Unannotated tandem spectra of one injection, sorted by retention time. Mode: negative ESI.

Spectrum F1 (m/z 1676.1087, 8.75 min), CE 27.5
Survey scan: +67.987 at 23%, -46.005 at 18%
134.2137:25 137.5531:24 163.5494:26 166.4605:28 171.3481:26 171.4828:31 171.4990:30 173.2721:33 195.3970:28 255.5963:35 258.3263:38 303.2322:100 727.4361:45 786.1731:53 978.5840:49 1102.8773:49

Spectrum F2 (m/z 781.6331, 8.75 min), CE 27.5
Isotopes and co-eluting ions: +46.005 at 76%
77.8934:16 78.9599:18 91.9719:19 91.9770:36 168.0444:50 256.2308:20 441.9961:18 721.6126:100

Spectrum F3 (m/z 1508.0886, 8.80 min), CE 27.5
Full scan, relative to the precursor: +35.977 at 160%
106.1940:9 137.2903:10 145.9800:11 158.0492:9 193.0383:10 233.8792:11 242.9249:10 248.3988:9 253.2179:100 255.2336:43 281.2486:24 334.3005:9 352.5207:10 367.4935:11 716.5212:41 1380.3196:12

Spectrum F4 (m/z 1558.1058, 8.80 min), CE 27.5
130.9405:1 168.0437:6 205.1956:2 224.0697:4 227.2021:7 229.0199:2 240.2078:2 245.6520:2 253.2177:88 254.2212:16 255.2063:2 255.2335:72 256.2370:15 259.2420:5 281.2485:20 282.2509:3 302.5030:2 303.2331:100 304.2367:26 304.5250:2 330.5623:2 480.3114:12 481.3139:3 716.5246:29 717.5284:19 766.5411:21 767.5432:19 1449.0712:3

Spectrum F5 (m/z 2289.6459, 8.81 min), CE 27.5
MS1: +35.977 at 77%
189.0562:33 193.4839:30 211.4423:33 219.1536:30 231.4948:35 253.2182:100 255.2331:92 303.2327:68 544.9650:49 716.5237:94 1133.8710:55

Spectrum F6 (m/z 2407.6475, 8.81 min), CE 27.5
193.7320:49 215.3672:64 271.2553:59 288.7662:69 321.7520:81 782.9708:90 1489.6715:100

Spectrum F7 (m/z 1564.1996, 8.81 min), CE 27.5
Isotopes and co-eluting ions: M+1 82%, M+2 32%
108.5312:7 184.1675:10 227.4444:9 240.9332:10 303.2339:11 642.2907:12 722.6185:100 1108.2716:14 1306.2999:15

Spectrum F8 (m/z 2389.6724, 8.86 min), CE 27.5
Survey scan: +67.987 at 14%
168.0439:2 206.8671:1 255.2332:37 255.2583:3 256.2364:3 259.2417:7 303.2330:100 304.2369:9 462.2996:2 480.3108:9 523.0333:2 766.5397:45 767.5455:9 843.2496:2

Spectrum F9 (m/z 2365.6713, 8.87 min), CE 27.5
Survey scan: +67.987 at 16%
163.6373:5 190.6311:5 246.4947:7 253.2169:36 255.2330:36 281.2488:44 303.2337:100 304.2372:10 306.9573:6 628.8109:7 742.5455:23 766.5394:39

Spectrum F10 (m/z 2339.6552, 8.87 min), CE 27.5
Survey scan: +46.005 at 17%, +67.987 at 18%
160.3901:7 222.7443:7 253.2182:39 255.2336:64 281.2492:11 285.6652:9 295.3216:9 303.2328:100 338.6966:7 382.8737:9 388.9009:9 509.6781:10 716.5222:22 758.6032:10 766.5420:37 2014.2122:13

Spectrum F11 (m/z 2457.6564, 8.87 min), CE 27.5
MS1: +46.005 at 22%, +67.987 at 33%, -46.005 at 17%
188.6954:57 201.6102:58 281.7309:55 303.2314:94 417.7051:67 471.5106:71 582.8090:69 756.0319:72 1081.8776:100 1091.4025:93 1954.3999:97 2169.9570:96

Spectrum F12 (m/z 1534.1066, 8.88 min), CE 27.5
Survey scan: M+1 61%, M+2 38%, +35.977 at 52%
110.9840:40 111.1561:36 131.7974:37 140.3512:42 179.9721:38 180.4700:37 253.2177:100 255.2330:48 281.2490:84 304.7194:42 330.6387:39 337.1903:41 389.2195:38 598.0005:41 742.5372:46 1269.5784:56

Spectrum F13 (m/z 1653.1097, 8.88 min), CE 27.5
149.5040:50 155.6404:52 174.6369:51 182.0703:61 191.5647:60 191.9318:56 194.7088:67 217.9089:62 329.9500:72 434.3064:78 897.2651:100

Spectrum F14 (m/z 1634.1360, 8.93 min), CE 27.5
168.0438:2 205.1969:2 224.0701:3 255.2333:20 256.2368:3 259.2431:7 260.2468:1 279.2334:2 281.2489:24 282.2521:5 303.2331:100 304.2365:25 305.2495:2 480.3079:4 481.3152:1 506.3243:5 607.3104:1 729.5425:1 766.5397:12 767.5430:9 792.5552:11 793.5573:10 913.1785:1 1212.9397:1

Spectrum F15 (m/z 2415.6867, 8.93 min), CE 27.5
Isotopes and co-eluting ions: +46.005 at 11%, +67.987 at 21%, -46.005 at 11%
247.8895:3 255.2334:27 256.2386:3 258.2090:3 259.2430:6 281.2479:18 303.2329:100 304.2355:8 480.3106:8 766.5386:33 767.5424:5 792.5510:18 2277.4329:5

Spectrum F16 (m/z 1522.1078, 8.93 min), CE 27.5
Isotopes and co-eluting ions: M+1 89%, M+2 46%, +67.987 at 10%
117.6981:4 134.8966:4 152.9976:7 241.2177:38 282.5179:4 287.2860:6 288.2618:7 288.2926:100 293.4792:4 740.5462:49 891.8654:4

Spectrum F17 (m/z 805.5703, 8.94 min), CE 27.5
91.9738:100 91.9801:15 134.0165:8 253.2171:28 254.2215:41 255.2245:16 281.2490:35 282.2528:63 283.2520:34 284.2480:17 327.2328:35 328.2368:29 458.8680:10 509.2018:13

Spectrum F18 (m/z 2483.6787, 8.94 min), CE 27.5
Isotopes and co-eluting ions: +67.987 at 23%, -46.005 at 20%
223.7661:46 279.0294:47 281.2495:60 624.3314:100 1182.6891:90 1583.3715:86 1939.9955:74 2448.1914:84

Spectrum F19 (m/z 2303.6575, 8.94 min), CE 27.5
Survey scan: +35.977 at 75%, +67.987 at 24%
165.6245:17 194.3463:19 200.0560:16 241.2188:36 250.5436:21 255.1387:21 255.5110:19 288.2920:100 295.3470:18 322.4716:20 413.2897:20 594.9143:30 677.7723:29 740.5439:62 1092.7747:27 1217.9034:28 1371.8049:30 1761.3796:29

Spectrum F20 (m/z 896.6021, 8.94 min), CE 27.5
89.0251:94 91.9752:100 109.0506:7 112.9867:53 146.8308:8 303.2337:23 412.7318:7 509.9228:9

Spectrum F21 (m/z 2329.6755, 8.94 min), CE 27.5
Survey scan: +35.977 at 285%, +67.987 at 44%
170.4398:15 183.0370:15 241.2168:36 265.6117:20 267.6596:18 288.2936:100 520.9708:22 669.2806:22 740.5531:67 770.4903:26

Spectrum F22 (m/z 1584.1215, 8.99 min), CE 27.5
168.0440:5 205.1963:2 224.0706:4 253.2179:7 254.2228:1 255.2060:3 255.2334:75 256.2146:2 256.2366:11 259.2428:5 260.2462:2 279.2332:100 280.2366:23 281.2484:10 303.1826:2 303.2333:92 304.2363:22 397.6340:2 480.3105:15 481.3134:4 584.1138:2 623.4007:2 742.5414:28 743.5445:19 766.5389:22 767.5441:16 1055.1215:2 1438.8114:2

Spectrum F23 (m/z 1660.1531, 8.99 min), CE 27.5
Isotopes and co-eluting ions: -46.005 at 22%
114.2029:4 119.1676:4 130.2624:4 133.3505:5 169.6293:5 279.2325:7 281.2492:43 282.2519:6 303.2331:100 304.2360:17 506.3251:10 752.7467:10 792.5613:23 793.5621:17 898.0693:9 941.4288:8 942.7432:9

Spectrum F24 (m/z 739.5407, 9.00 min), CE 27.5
91.9774:15 152.9971:6 203.8778:4 241.2180:39 241.7419:4 287.2865:100 356.8852:4 486.9134:5 739.5416:8

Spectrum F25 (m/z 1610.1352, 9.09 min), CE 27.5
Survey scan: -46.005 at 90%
118.3198:2 120.6969:2 129.8097:2 132.2233:2 133.4675:2 168.0427:4 224.0718:3 255.2334:34 259.2439:4 264.2047:3 274.5860:3 279.2024:4 279.2331:100 281.2486:42 303.2330:91 305.2503:3 307.7138:3 315.3156:3 438.2816:3 480.3104:8 506.3265:6 681.8834:4 742.5413:33 792.5540:29

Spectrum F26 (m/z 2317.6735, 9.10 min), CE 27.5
168.0443:2 224.0691:2 255.2333:35 256.2367:2 279.2331:100 280.2367:7 281.2486:2 462.3014:2 480.3101:6 742.5404:48 743.5434:8

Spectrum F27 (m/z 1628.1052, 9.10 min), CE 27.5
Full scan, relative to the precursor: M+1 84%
112.9872:100 116.7403:7 130.8731:8 130.9861:8 136.8432:7 179.3915:9 193.6087:8 195.7546:8 199.8625:10 255.2343:11 279.2318:69 349.0155:12 742.5363:27 1220.2410:18 1240.1245:17

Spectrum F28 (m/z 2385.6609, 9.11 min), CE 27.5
231.3213:18 255.2324:28 279.2334:100 479.5774:23 505.7097:24 675.9835:26 742.5427:54 1373.7855:32 1676.6497:44

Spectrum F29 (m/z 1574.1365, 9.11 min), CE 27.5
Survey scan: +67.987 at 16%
113.1673:4 222.1280:5 255.2327:30 279.2330:100 446.1901:7 480.3125:12 619.5258:9 742.5364:40 874.5797:9 1518.8553:9

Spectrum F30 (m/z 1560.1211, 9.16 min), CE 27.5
168.0438:2 224.0706:1 255.2335:30 279.2332:100 281.2482:1 480.3108:6 742.5410:35

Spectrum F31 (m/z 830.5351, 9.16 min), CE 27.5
78.9594:2 91.9725:3 91.9783:2 168.0445:6 186.9145:1 213.8335:1 224.0702:3 229.1977:2 252.9794:1 279.2332:100 280.2365:96 281.2445:56 282.2522:43 283.2530:15 293.0840:1 327.2343:14 375.9239:1 401.2482:1 506.3227:2 507.3296:4 508.3317:5 520.3034:2 603.4349:1 769.5580:1 770.5635:12 830.5284:1

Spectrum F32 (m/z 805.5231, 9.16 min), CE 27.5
75.0347:1 78.9592:1 85.0320:1 91.9730:3 91.9788:2 129.1062:1 168.0450:5 224.0708:3 229.1974:1 255.2332:32 256.2370:33 257.2401:16 258.2420:4 279.2333:74 280.2366:100 280.2690:2 281.2083:3 281.2395:56 282.2418:16 283.2437:3 284.2458:4 327.2323:7 328.2345:6 481.3117:3 482.3157:3 483.3164:2 686.0421:1 745.5498:10

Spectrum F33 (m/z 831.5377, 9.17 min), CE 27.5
78.9594:4 91.9746:11 91.9797:3 168.0444:5 279.2331:76 280.2363:100 281.2408:59 282.2519:47 283.2546:19 284.2507:10 327.2333:21 328.2370:20 334.9808:3 509.3322:4 521.3069:4 771.5667:9 831.5391:4

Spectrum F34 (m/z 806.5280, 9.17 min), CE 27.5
78.9594:7 91.9757:10 140.0133:10 152.9966:7 168.0442:8 255.2335:79 256.2363:30 257.2398:25 258.2422:9 260.8788:8 268.1851:7 279.2332:66 280.2367:100 281.2393:90 282.2418:34 283.2442:23 284.2456:8 303.2336:88 327.2338:25 328.2362:16 329.2448:13 452.2801:9 496.3118:8

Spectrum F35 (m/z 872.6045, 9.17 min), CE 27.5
89.0251:100 91.9735:15 91.9783:11 112.9873:47 279.2343:18

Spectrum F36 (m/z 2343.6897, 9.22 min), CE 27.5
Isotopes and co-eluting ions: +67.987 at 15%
168.0445:2 224.0699:2 237.5429:1 255.2335:20 256.2376:2 279.2332:100 280.2373:8 281.2491:14 395.2938:1 480.3093:5 506.3239:1 742.5401:35 743.5463:7 768.5566:17 769.5648:3 2163.3713:2

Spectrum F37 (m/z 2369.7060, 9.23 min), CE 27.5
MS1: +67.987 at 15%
255.2333:14 279.2020:4 279.2332:100 279.2570:2 280.2366:8 281.2491:26 282.2514:3 303.2318:2 374.7070:2 383.9620:2 438.3665:2 453.0038:2 480.3116:3 504.3104:2 506.3249:4 511.1371:2 594.2455:2 677.2202:2 742.5405:16 743.5444:4 768.5570:26 769.5636:6 770.5168:2 772.1302:3

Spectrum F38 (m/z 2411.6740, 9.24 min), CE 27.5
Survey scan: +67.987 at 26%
167.1715:22 198.9711:23 214.0967:28 279.2333:100 282.0818:26 828.9550:40 2157.4314:46 2385.5896:41

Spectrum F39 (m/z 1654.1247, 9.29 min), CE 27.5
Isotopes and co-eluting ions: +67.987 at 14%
124.3075:22 151.3058:28 153.3150:26 183.0395:27 203.8452:29 261.1140:37 279.2337:100 354.9193:36 636.7025:49 1247.3258:50

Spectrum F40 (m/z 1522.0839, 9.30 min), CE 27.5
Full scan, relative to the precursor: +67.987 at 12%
196.9323:4 205.2976:4 222.0725:4 255.2336:40 255.8589:4 259.2432:8 281.2477:8 285.9453:4 303.2331:100 335.1383:4 452.2777:8 738.5137:10 773.2166:4 1257.0975:5

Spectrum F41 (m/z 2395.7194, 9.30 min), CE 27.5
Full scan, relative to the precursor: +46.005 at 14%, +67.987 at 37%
197.2090:5 279.2335:100 280.2343:6 281.2495:49 319.7878:6 768.5577:41 769.5679:9

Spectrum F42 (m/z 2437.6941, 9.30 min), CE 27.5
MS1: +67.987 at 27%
189.3031:27 191.7656:29 205.7274:31 271.3492:35 279.2336:100 281.2473:38 329.0693:38 372.7222:36 1008.4832:42 1062.4583:49 1898.7607:50 1982.6670:54

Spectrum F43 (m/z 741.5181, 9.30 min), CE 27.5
53.9359:13 91.9724:32 91.9784:23 186.8518:14 223.1069:14 241.2182:27 242.2204:23 255.2337:45 256.2367:39 266.2117:16 288.2924:100 289.2960:78 303.2332:51 304.2369:61 305.2388:56 306.2414:20 387.7545:15 477.9696:18 512.8735:16 739.6864:17

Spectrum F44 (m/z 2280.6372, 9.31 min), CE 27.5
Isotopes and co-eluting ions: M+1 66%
255.2338:25 303.2330:100 326.9733:13 431.9986:13 738.5095:25 862.2042:17 1572.8672:21

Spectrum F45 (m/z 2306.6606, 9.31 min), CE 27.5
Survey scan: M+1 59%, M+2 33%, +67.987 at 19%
180.6336:9 239.4477:10 255.2327:24 281.2484:21 285.4590:11 303.2333:100 304.2357:17 320.4403:11 764.5375:21 2066.0750:19

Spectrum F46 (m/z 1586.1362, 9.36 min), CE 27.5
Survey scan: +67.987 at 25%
168.0436:2 183.2567:1 224.0701:2 255.2336:16 279.2330:100 281.2485:20 349.9677:1 405.1320:1 480.3082:4 506.3273:4 634.6197:2 742.5398:19 765.1690:1 768.5571:18 1465.2646:2

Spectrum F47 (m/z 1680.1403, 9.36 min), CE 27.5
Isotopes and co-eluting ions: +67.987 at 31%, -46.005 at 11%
119.7468:36 121.9564:33 206.8224:43 227.9937:48 279.2335:100 289.4250:48 295.1301:47 295.9212:47 335.9562:58 355.9458:53 446.6208:73 603.5923:65 1295.9761:67 1513.3416:71

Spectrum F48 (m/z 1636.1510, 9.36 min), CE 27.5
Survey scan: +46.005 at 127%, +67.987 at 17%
185.6871:24 210.6206:30 223.2341:28 226.8953:29 279.2329:100 281.2484:84 303.2329:59 1413.1704:55

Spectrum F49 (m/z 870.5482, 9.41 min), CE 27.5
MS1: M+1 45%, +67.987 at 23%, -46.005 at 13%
69.9010:3 87.0093:3 91.9771:7 112.9872:100 207.1071:3 279.2327:3 342.3386:3 348.6618:3 669.6277:3 711.3015:4

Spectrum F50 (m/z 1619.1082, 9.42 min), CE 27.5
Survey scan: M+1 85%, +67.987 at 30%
134.3972:6 140.7029:6 141.9459:6 151.5445:6 155.6017:6 163.1187:7 172.3831:7 178.0844:7 224.0155:8 241.0133:16 255.2336:21 281.2495:24 286.0819:8 327.1694:9 332.7171:8 358.5565:8 391.2320:13 553.2792:13 591.5942:11 835.5372:100 1374.9496:13

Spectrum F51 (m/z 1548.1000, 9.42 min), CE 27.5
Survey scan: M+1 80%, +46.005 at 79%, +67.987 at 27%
118.2823:12 259.2451:17 267.6561:14 281.2489:46 303.2332:100 385.2963:11 478.2931:15 764.5283:23 924.6815:16 955.9813:14

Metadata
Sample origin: Mus musculus
Instrument: Thermo Q Exactive Orbitrap
Study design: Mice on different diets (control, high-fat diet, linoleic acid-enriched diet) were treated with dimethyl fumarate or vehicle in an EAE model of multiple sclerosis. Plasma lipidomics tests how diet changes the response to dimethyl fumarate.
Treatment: vehicle
Material: blood plasma
Medium: linoleic acid-enriched diet
Sample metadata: chromatography: Reversed phase; Thermo Acclaim C30 (150 x 2.1mm,3um); sample source: Plasma
Study: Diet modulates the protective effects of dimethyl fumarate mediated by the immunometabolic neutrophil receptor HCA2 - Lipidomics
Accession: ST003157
